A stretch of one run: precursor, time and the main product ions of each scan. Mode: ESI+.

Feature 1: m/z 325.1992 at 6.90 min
mass      INTENSITY
===================
96.0876   66
145.0447  60
197.9927  56
229.2158  62
237.9072  53
249.2397  50
265.2496  68
267.1860  62
267.2639  47
275.1930  85
285.1582  97
286.3141  49
303.2652  41
323.6832  100

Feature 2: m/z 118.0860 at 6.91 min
mass      INTENSITY
===================
85.8663   14
94.8795   20
118.0854  100

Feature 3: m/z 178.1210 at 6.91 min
mass      INTENSITY
===================
119.0449  33
119.9902  28
120.0512  31
136.0482  26
140.0491  35
153.9445  26
159.0071  21
161.0617  38
161.0819  39
178.1204  100

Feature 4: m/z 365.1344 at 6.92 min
mass      INTENSITY
===================
104.0077  58
128.0157  18
130.0548  64
158.9645  38
175.1387  71
191.0948  58
202.9153  56
219.0562  58
226.9523  77
237.0221  71
248.1208  67
250.7738  51
263.0367  23
276.1009  64
280.9445  70
281.0678  42
307.2178  60
313.1521  100
317.9191  52
321.8620  21
324.3347  61
343.0045  56
346.2372  36
363.0371  82
363.2265  50

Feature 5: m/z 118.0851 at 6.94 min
mass      INTENSITY
===================
88.0217   22
93.9713   16
104.8544  2
118.0873  100

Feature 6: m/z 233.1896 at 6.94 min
mass      INTENSITY
===================
113.9596  31
115.9995  33
167.0829  23
174.0901  27
192.8403  22
192.9756  30
193.0115  32
197.0201  30
210.9469  25
212.1468  34
217.1596  59
233.1876  100

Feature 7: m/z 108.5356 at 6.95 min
mass      INTENSITY
===================
87.0025   40
97.5170   61
98.5121   100

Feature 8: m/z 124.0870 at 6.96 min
mass      INTENSITY
===================
82.0233   46
124.0880  100

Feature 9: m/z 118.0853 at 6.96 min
mass      INTENSITY
===================
107.5152  20
118.0840  100

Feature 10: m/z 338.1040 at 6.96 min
mass      INTENSITY
===================
80.9502   41
95.0825   94
96.9779   63
98.0576   42
102.9618  45
107.0869  100
109.1088  76
122.1068  51
137.1326  57
139.1114  50
152.1535  50
154.1215  65
165.1228  59
168.9431  44
168.9792  43
169.0154  44
170.1519  40
198.1851  50
213.1147  56
219.0553  49
233.0623  60
234.9233  60
236.1253  83
243.0358  63
254.9865  70
275.1492  65
280.2574  40
281.0566  64
301.1252  63
301.2873  43
319.3030  64
321.3087  64
331.1964  41
336.2477  41
336.3140  100
338.1078  85

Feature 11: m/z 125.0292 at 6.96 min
mass      INTENSITY
===================
107.0663  100

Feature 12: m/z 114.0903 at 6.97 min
mass      INTENSITY
===================
95.0128   13
114.0920  100

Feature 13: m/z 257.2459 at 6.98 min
mass      INTENSITY
===================
109.1020  54
126.8753  48
128.0176  100
152.9861  33
180.9576  44
215.9333  74
216.1554  80
233.1505  89
257.2423  68

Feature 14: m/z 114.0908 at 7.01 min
mass      INTENSITY
===================
114.0637  33
114.0910  100
114.1274  11

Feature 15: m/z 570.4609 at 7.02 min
mass      INTENSITY
===================
89.0581   56
96.9234   22
118.0923  26
125.0351  32
133.0758  29
133.0941  33
138.1265  30
140.9939  34
160.9934  31
167.1398  35
219.1119  38
229.0834  31
240.8382  27
242.9437  30
267.1892  24
309.1928  25
313.1905  25
337.0914  30
344.0100  30
362.9989  35
365.1077  22
371.2286  25
372.2178  23
377.2016  23
412.9753  27
433.9633  26
477.1177  24
477.8779  28
488.9487  22
510.8818  21
511.0121  26
531.6631  37
537.0118  27
537.4956  36
568.3307  50
570.4610  100

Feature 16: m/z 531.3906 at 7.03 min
mass      INTENSITY
===================
118.0470  17
119.9901  9
133.0758  13
149.1068  21
177.1145  14
187.0111  14
225.9829  13
238.1648  10
240.8752  10
245.9366  15
259.1595  13
263.1300  14
283.2681  14
300.8192  23
302.0444  10
332.9254  15
338.1726  19
345.0542  17
374.9195  3
387.1422  20
395.0677  12
396.0125  10
412.8824  13
420.1607  10
425.2080  8
430.1206  15
432.2423  14
463.2170  9
470.7604  15
506.8057  12
511.1919  12
529.3704  10
531.3917  100

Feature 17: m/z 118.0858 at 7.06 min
mass      INTENSITY
===================
117.3310  2
118.0864  100
118.3214  8
118.4036  11

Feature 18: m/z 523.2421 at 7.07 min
mass      INTENSITY
===================
117.0899  15
160.0690  10
168.0327  15
194.9361  10
205.0359  19
210.8953  18
215.9104  12
221.1351  14
227.9204  14
238.9599  12
241.1467  11
247.0976  8
283.0439  12
295.7345  8
307.1477  14
319.0930  19
327.1938  29
341.0519  8
345.7967  12
350.2134  14
353.1771  16
355.0625  11
389.2650  18
392.9368  14
416.7163  11
454.0894  7
454.9115  11
456.7832  10
468.2017  8
476.7919  10
503.2852  12
511.9110  8
519.9709  11
523.2406  100

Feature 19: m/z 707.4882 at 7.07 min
mass      INTENSITY
===================
167.0318  46
212.0980  37
220.9194  33
242.9281  46
251.9427  44
261.9703  42
262.1795  29
265.0974  35
283.2546  44
339.1748  41
343.0777  20
351.8932  35
371.2640  28
378.7010  18
380.2538  39
403.4205  27
436.8419  30
456.8045  28
461.1399  28
467.3032  48
473.0100  24
479.0561  29
485.3376  33
507.2812  36
508.2804  28
510.2752  38
577.2255  25
585.9890  24
648.7773  45
651.6209  39
674.9038  29
689.3734  33
690.4960  26
703.5355  41
705.5428  24
707.4932  100

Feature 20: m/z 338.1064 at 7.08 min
mass      INTENSITY
===================
123.0778  64
172.9539  80
174.9478  100
200.8279  34
200.8645  50
207.0447  81
216.9691  53
234.9239  17
238.9489  45
255.1079  52
261.0428  65
263.2363  38
266.9714  43
303.1232  32
319.9636  69
321.0134  56
333.2772  38
338.1074  53

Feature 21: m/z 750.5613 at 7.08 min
mass      INTENSITY
===================
119.0816  21
177.1100  18
205.0843  19
234.8965  27
251.1230  15
265.0326  15
266.1795  15
277.0460  18
279.9854  16
282.1349  25
301.1260  20
310.2982  12
317.0049  15
322.9896  14
324.8787  14
337.0876  19
369.8137  18
373.1969  13
399.7635  14
466.3669  15
469.1011  14
478.2037  23
507.2528  14
507.2671  30
508.3192  21
509.2788  13
514.5906  15
613.3845  20
623.6578  26
669.1168  13
685.7404  17
711.9835  15
718.2456  15
731.6208  22
741.7264  13
750.5671  100

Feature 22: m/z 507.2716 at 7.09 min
mass      INTENSITY
===================
134.1003  6
141.0905  7
205.0072  6
206.9787  8
231.0671  6
304.0303  9
319.9526  5
325.2009  5
327.1971  6
329.1201  6
332.2397  7
337.1129  7
349.2725  6
351.9152  9
356.2505  5
359.1773  5
359.2057  6
360.0804  5
365.1414  5
374.2841  8
393.2596  10
402.8813  4
411.1186  5
415.3090  8
422.1714  6
423.8272  6
435.8490  4
442.1967  6
443.0541  5
445.8326  4
465.1737  6
479.2558  7
505.1729  5
505.2310  5
505.3229  8
507.2683  100

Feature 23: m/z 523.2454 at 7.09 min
mass      INTENSITY
===================
180.1457  17
203.0990  17
221.0226  14
229.0470  11
236.0188  12
236.9328  9
242.9093  10
268.3045  8
308.0714  13
316.1663  13
322.8857  12
334.9847  14
337.8176  14
352.8369  12
354.1824  11
356.8661  12
364.9857  15
369.9662  8
389.2528  13
400.9524  13
425.2526  18
437.8475  11
451.4621  26
452.7767  19
478.8381  15
481.2379  10
482.0450  15
482.3026  21
485.2232  12
488.4778  14
498.4709  19
499.0125  14
501.0662  8
507.4944  11
509.3905  9
523.2429  100

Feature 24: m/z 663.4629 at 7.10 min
mass      INTENSITY
===================
178.1223  21
210.9615  14
309.1190  22
324.9644  22
337.1019  25
337.1311  18
350.8830  18
351.1474  15
376.7264  13
416.1805  15
432.9570  14
435.1230  18
435.7660  14
466.8731  18
468.8768  21
472.9534  16
477.7990  21
487.1211  19
497.1315  15
507.2843  16
511.1732  16
515.0818  18
516.2826  16
529.0072  16
534.3150  27
535.3816  24
549.3532  16
550.2249  13
555.4457  16
593.0691  20
609.8786  15
620.4048  20
634.0909  13
643.6072  19
661.4916  18
663.4644  100

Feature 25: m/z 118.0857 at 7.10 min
mass      INTENSITY
===================
118.0850  100

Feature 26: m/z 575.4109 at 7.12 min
mass      INTENSITY
===================
126.9964  7
159.0394  9
220.0867  8
267.1758  10
270.9877  7
303.1754  8
304.8974  6
307.1822  5
328.9001  5
331.0414  9
361.1411  8
366.0118  7
375.2616  6
385.1143  5
438.8546  5
452.8189  5
463.1522  7
473.0052  5
484.0591  6
493.0621  6
499.1146  11
499.1946  7
515.0817  6
518.7516  8
521.3719  7
532.2446  5
534.2322  7
551.9655  6
553.1149  8
556.4158  8
565.3561  9
568.3046  6
573.3723  7
573.4294  5
573.4723  6
575.4129  100

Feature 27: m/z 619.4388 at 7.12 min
mass      INTENSITY
===================
117.0941  18
191.0586  26
197.8778  15
205.0100  26
230.9341  22
249.1421  26
250.9558  20
258.0083  20
271.2561  18
325.1937  21
337.1000  17
338.1092  19
339.2550  10
344.8543  15
355.1632  26
356.9825  23
365.1414  19
430.9945  26
441.9083  14
456.1371  17
459.9278  19
473.0873  17
473.3728  23
482.3898  10
498.6795  14
530.8605  19
569.8743  18
592.2705  20
604.4317  10
607.6959  14
610.0897  16
612.4734  11
613.1131  24
616.4796  24
617.5363  15
619.4414  100

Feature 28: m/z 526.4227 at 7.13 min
mass      INTENSITY
===================
89.0607   47
133.0835  34
140.0629  29
151.0206  33
161.1092  43
177.1063  31
179.2104  33
192.0353  42
213.0600  30
216.9195  40
227.2334  31
233.0748  28
254.1085  24
273.1748  28
278.1188  39
289.9681  28
290.1002  26
293.0227  56
303.1886  49
308.0992  28
315.2813  40
327.1827  46
344.2012  39
349.2167  26
401.1395  31
416.1439  26
438.2552  26
441.0812  44
484.3303  28
485.2275  25
486.7350  58
509.4083  73
510.4165  47
511.4203  34
513.0130  33
526.4297  100

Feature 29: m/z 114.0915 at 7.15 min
mass      INTENSITY
===================
114.0926  100
114.2594  12

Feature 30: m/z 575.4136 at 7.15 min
mass      INTENSITY
===================
100.0939  25
133.0919  48
162.9872  30
200.0119  28
252.8842  25
285.1785  28
285.2591  17
301.0539  25
321.1847  7
337.0697  17
337.1099  30
337.1391  30
349.1432  19
368.2865  42
378.1329  27
423.3003  20
430.2776  32
433.1476  27
465.1618  17
489.2216  12
499.1912  39
510.8776  31
511.3495  20
514.4108  33
515.9313  38
543.3001  28
561.2385  18
573.4259  22
575.4079  100

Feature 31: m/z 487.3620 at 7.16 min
mass      INTENSITY
===================
79.9360   3
125.0283  9
159.0846  11
189.1183  6
227.0389  7
315.1917  6
318.1633  6
323.2540  5
337.1277  8
341.2428  6
343.1439  9
350.8051  3
355.6545  1
362.0260  5
362.9267  6
371.9460  6
372.1301  8
382.8632  6
385.0718  6
385.9578  8
438.9592  8
442.2723  3
443.2135  8
443.3390  7
445.9169  3
447.2066  7
465.1999  5
467.3848  5
467.8963  7
485.1711  6
485.3069  5
485.3550  5
487.3648  100

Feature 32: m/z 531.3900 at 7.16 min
mass      INTENSITY
===================
140.1053  15
141.9869  31
174.9359  21
194.1375  16
224.0683  11
230.0802  15
258.9930  14
266.8220  16
267.1468  12
268.8586  20
285.9912  27
324.8679  26
334.0869  18
341.1950  18
343.0850  21
346.4069  21
384.2297  17
395.0635  17
396.2498  22
405.7676  19
426.9395  13
429.1562  10
430.2153  16
469.3595  26
491.1223  15
510.4727  28
512.1089  18
515.8179  9
517.4083  30
520.5104  19
526.1083  9
529.4009  28
531.3833  100

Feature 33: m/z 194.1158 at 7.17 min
mass      INTENSITY
===================
109.0960  33
118.0037  37
135.0437  88
151.9726  47
155.9759  31
176.9663  43
191.9198  22
194.1134  100

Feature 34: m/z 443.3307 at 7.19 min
mass      INTENSITY
===================
125.0316  20
126.1287  21
203.0480  8
209.0890  8
212.0775  7
230.0288  18
251.1260  12
276.1036  15
281.1439  12
287.8868  10
297.9708  12
307.2590  5
310.1089  18
311.2161  12
317.1887  16
331.7074  8
335.3341  13
337.2166  15
339.9548  12
353.2067  10
358.0727  12
359.1192  10
359.2397  12
371.2599  11
381.1262  15
388.1281  9
401.2591  8
405.9676  17
424.1957  5
425.9457  10
438.1346  8
441.3069  13
441.3554  12
443.3333  100

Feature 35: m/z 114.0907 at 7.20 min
mass      INTENSITY
===================
93.9541   16
94.0061   4
114.0906  100

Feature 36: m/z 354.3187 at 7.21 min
mass      INTENSITY
===================
99.0585   23
101.0389  19
103.0552  18
117.0621  16
121.0705  18
125.0330  17
130.0707  15
131.0892  13
141.1050  20
160.9886  12
173.1136  20
183.1038  12
185.1403  18
188.9464  16
220.9256  16
228.0587  15
243.1857  20
248.2116  12
251.2841  19
255.1369  17
272.9817  13
289.0860  20
292.2311  16
311.2834  20
313.2936  27
314.2788  14
331.3027  86
332.3002  15
332.3383  13
333.3079  17
335.1674  13
349.2659  14
349.3111  26
350.2957  15
352.3630  17
354.3175  100

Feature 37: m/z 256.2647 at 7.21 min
mass      INTENSITY
===================
80.9470   16
111.0776  12
141.9824  11
152.0904  7
159.1551  13
170.0074  13
187.1146  21
193.0094  22
199.9811  5
210.8783  14
213.0402  15
214.9333  10
215.2131  10
219.1063  15
219.2181  17
229.8967  12
231.9387  9
239.1078  10
254.1535  17
256.2642  100

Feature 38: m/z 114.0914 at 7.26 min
mass      INTENSITY
===================
90.0004   29
102.0081  25
110.5187  25
114.0919  100

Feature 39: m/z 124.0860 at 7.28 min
mass      INTENSITY
===================
83.0637   40
90.9022   7
91.0330   45
91.1279   10
95.0440   40
97.0291   27
100.0322  34
101.0287  41
109.0399  34
124.0843  100

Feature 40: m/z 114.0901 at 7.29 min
mass      INTENSITY
===================
96.0817   24
102.0162  20
107.0152  24
114.0895  100

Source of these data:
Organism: Homo sapiens
Acquired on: maXis
This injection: extract: ethanol-water (1:1); material: skin swab, pinky finger; method: C18 reverse phase, ESI positive, maXis Impact HD
Project: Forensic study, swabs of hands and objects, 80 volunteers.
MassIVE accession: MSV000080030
